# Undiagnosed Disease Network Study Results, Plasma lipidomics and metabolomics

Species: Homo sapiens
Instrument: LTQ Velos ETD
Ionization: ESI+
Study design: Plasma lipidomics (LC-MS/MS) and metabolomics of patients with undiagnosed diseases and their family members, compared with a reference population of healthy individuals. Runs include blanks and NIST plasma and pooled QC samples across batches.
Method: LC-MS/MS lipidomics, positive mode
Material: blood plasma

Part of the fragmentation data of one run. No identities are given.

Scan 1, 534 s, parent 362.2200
<mz>97.1331 99.0288 101.0365 113.1021 115.0870 123.0546 132.1698 157.1696 181.1262 232.1794 243.1960 285.1868 288.1914 302.2457 326.1886 327.2261 344.1905 345.1775</mz>
<rel_int>11 18 7 13 4 8 5 15 4 5 5 4 4 5 5 12 34 100</rel_int>

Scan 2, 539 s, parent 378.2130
<mz>97.0827 99.0369 101.0796 111.1204 113.1540 115.0908 123.0776 130.9722 141.0943 157.0586 195.2054 248.1523 318.2003 319.1696 343.1793 359.3558 360.3123 361.1670</mz>
<rel_int>22 55 21 13 30 35 23 13 21 42 21 17 15 13 13 21 84 100</rel_int>

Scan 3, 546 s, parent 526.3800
<mz>184.1286 185.0977 186.1177 507.4745 508.3391</mz>
<rel_int>23 7 1 100 21</rel_int>

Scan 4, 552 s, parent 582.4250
<mz>283.2577 283.9684 407.4715 452.3600 479.4868 505.2527 508.3745 522.3885 523.2946 524.3849 525.3346 526.3055 546.6052 547.3673 555.5724 563.6015 564.5200 565.4584</mz>
<rel_int>18 2 1 1 1 1 1 3 1 37 3 5 2 3 2 2 15 100</rel_int>

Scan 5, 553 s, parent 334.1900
<mz>97.0353 99.0564 101.0723 109.0514 113.0931 115.0804 141.1487 149.1094 157.0400 167.0863 169.0603 171.2142 215.1162 257.0863 274.1557 298.8829 316.1539 317.1057</mz>
<rel_int>20 15 23 13 13 11 9 21 15 13 22 22 22 9 9 20 51 100</rel_int>

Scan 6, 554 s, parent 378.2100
<mz>95.1195 97.0969 99.0135 101.1274 111.1110 113.0527 115.1355 123.0770 137.1192 141.0186 157.1658 248.1676 301.2249 318.1619 343.2900 359.3762 360.2786 361.1963</mz>
<rel_int>19 30 44 15 20 32 36 19 19 29 53 33 12 30 18 24 97 100</rel_int>

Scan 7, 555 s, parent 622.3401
<mz>311.2025 340.3501 341.2978 459.3195 481.4821 491.1925 492.4153 503.3367 506.4338 562.3056 563.2618 564.4670 587.4324 603.5225 604.4484 605.3897 613.0933 614.0251</mz>
<rel_int>3 5 4 3 11 5 4 11 13 100 20 5 8 11 57 23 15 6</rel_int>

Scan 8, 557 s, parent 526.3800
<mz>184.0596 185.0586 186.0805 506.4382 507.4542 508.3951 509.3956</mz>
<rel_int>20 8 5 4 25 100 8</rel_int>

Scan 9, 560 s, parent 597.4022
<mz>203.2041 219.2020 319.2686 337.3052 365.2087 409.3476 423.2988 467.3904 483.3453 509.4477 523.5482 524.3500 537.3491 539.2157 561.5521 578.5864 579.5820 580.4117</mz>
<rel_int>2 100 4 1 1 1 1 3 1 1 2 5 2 2 2 8 37 20</rel_int>

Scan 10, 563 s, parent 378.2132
<mz>97.0546 99.0527 101.0811 111.0389 113.0776 115.0080 123.1043 141.1051 157.0654 231.1499 248.1087 318.1306 342.3860 343.2414 359.3127 360.2715 361.2741 369.3708</mz>
<rel_int>26 50 14 19 28 30 21 22 43 10 34 23 15 17 22 100 81 10</rel_int>

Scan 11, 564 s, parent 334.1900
<mz>97.1320 99.0201 101.0901 109.1197 113.1312 115.1282 139.1532 153.0920 157.1429 167.1620 169.1965 171.1456 215.1667 257.2057 274.1107 299.1820 316.2068 317.1370</mz>
<rel_int>34 18 27 24 27 28 14 11 17 17 21 17 40 12 20 17 60 100</rel_int>

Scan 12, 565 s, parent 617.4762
<mz>337.2867 339.2580 339.9037 557.4775 598.8848 599.5508 600.4877</mz>
<rel_int>19 100 2 2 2 6 3</rel_int>

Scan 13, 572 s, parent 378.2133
<mz>95.0835 97.1297 99.0859 101.0744 111.0909 113.0685 114.9818 123.1023 141.1558 157.0806 195.1347 231.1078 248.1897 342.2564 343.2199 359.3304 360.2995 361.2653</mz>
<rel_int>11 36 34 14 13 23 18 13 19 25 9 9 26 12 22 20 100 65</rel_int>

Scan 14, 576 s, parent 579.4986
<mz>171.1494 185.1257 263.2725 377.4193 389.3741 391.4136 403.3891 407.3792 419.3734 421.4160 423.3866 435.4008 437.3527 525.5110 543.5200 560.7182 561.5477 562.2386</mz>
<rel_int>3 4 3 9 3 10 5 7 3 6 3 2 3 3 10 10 100 3</rel_int>

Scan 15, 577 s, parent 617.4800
<mz>319.2350 335.2233 336.2570 337.2242 339.2391 487.2971 529.2895 557.3987 559.2875 582.3749 598.5551 599.4539 600.3581</mz>
<rel_int>2 3 2 45 100 2 2 5 2 2 2 16 5</rel_int>

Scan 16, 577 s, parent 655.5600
<mz>123.0419 181.0840 195.0993 209.0791 221.1161 237.1112 253.1059 267.1219 295.1526 301.2121 373.1638 374.1936 375.1845 377.1997 393.1928 517.3763 573.4150 638.3098</mz>
<rel_int>17 10 11 7 6 11 7 8 8 73 10 10 100 13 12 7 10 75</rel_int>

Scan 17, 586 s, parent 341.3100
<mz>123.0479 137.1636 181.1316 183.1057 193.1299 209.0202 211.0300 235.1868 253.1420 263.2624 267.1584 281.2089 282.8807 295.1743 299.2101 299.9760 305.1226 323.1669</mz>
<rel_int>2 2 2 2 2 7 3 2 4 5 2 49 2 3 100 3 3 14</rel_int>

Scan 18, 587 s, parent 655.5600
<mz>123.0420 181.0845 183.0645 195.0996 209.0797 237.1104 267.1197 281.1383 373.1656 374.1929 375.1844 393.1945 517.3665 542.1609 543.1555 598.2237 599.2214 638.3021</mz>
<rel_int>6 4 3 4 3 5 4 3 12 8 100 12 4 4 13 8 61 3</rel_int>

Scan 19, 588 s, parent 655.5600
<mz>373.2570 374.1869 375.1630 393.1258 411.2624 517.4063 525.2496 543.2835 567.3171 579.4166 581.4176 595.2548 597.3317 598.2530 599.2662 611.3346 637.3934 638.3607</mz>
<rel_int>7 9 84 7 6 6 17 8 9 6 7 9 11 17 100 5 25 15</rel_int>

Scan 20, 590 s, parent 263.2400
<mz>109.1348 121.0994 123.1390 132.1414 133.1316 135.1260 137.1194 147.1491 161.1688 163.2058 165.1534 175.1762 179.1606 189.1622 203.1591 205.1466 217.2302 245.2705</mz>
<rel_int>4 3 5 63 2 6 3 3 3 5 4 5 3 4 3 3 4 100</rel_int>

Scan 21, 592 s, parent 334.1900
<mz>97.0132 99.1286 101.1053 109.0074 113.0754 115.1021 123.1564 125.1547 149.0884 157.1228 169.0564 171.1396 215.1137 274.2645 298.0503 299.2845 316.2503 317.1584</mz>
<rel_int>19 14 23 12 14 15 13 7 15 16 13 19 27 11 8 12 56 100</rel_int>

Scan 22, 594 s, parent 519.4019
<mz>237.2174 239.1645 303.2303 321.2238 501.4645</mz>
<rel_int>2 100 40 1 5</rel_int>

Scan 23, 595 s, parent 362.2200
<mz>99.0695 101.1172 113.0775 115.0899 141.1045 157.0903 215.2117 243.1993 285.1776 287.2423 302.2158 311.2416 317.2907 318.2645 326.2978 327.2346 344.3850 345.1866</mz>
<rel_int>14 6 13 6 4 14 8 5 5 5 8 4 4 4 6 11 39 100</rel_int>

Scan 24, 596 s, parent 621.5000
<mz>337.2370 338.2402 339.2516 340.2549 341.2577 621.4991</mz>
<rel_int>2 3 72 81 10 100</rel_int>

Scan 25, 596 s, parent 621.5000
<mz>339.3133 340.2910 341.2349</mz>
<rel_int>91 100 15</rel_int>

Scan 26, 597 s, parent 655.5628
<mz>123.0416 137.0573 181.0846 195.0988 209.0784 223.0957 237.1099 251.1247 267.1215 281.1362 295.1132 353.1590 373.1669 374.1947 375.1847 393.1927 517.3697 637.4240</mz>
<rel_int>14 6 8 10 10 6 8 4 4 4 5 4 23 8 100 13 7 4</rel_int>

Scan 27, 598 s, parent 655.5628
<mz>253.1578 351.2494 373.0604 374.1676 375.1780 411.3063 425.2622 439.3091 467.2582 517.3757 525.2788 567.4024 595.2537 597.4229 599.4059 611.4077 637.4405 638.4810</mz>
<rel_int>8 8 12 11 100 9 8 11 11 9 23 14 22 19 8 10 35 15</rel_int>

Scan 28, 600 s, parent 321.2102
<mz>95.0855 109.1015 121.1016 123.0807 137.0967 146.9823 149.1336 193.0846 233.1155 233.1517 261.1098 275.1619 303.1612 303.2326 321.2104</mz>
<rel_int>1 1 1 1 1 1 1 1 1 2 1 1 1 1 100</rel_int>

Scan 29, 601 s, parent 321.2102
<mz>177.1540 191.2090 193.1978 207.2222 221.1451 223.2168 225.1239 233.1890 245.2569 257.1917 261.0545 263.1768 275.1632 277.2798 279.1832 285.2066 303.1810 304.1036</mz>
<rel_int>5 7 6 5 5 5 4 12 7 4 15 12 15 8 10 12 100 10</rel_int>

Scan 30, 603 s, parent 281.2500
<mz>111.1362 125.1349 139.1019 151.1711 155.1083 165.1950 169.1783 179.1493 183.1948 185.1141 193.1218 197.1212 207.1769 211.1777 221.1565 235.1489 245.2061 263.1898</mz>
<rel_int>5 6 4 4 10 5 4 7 5 5 8 8 5 4 9 10 32 100</rel_int>
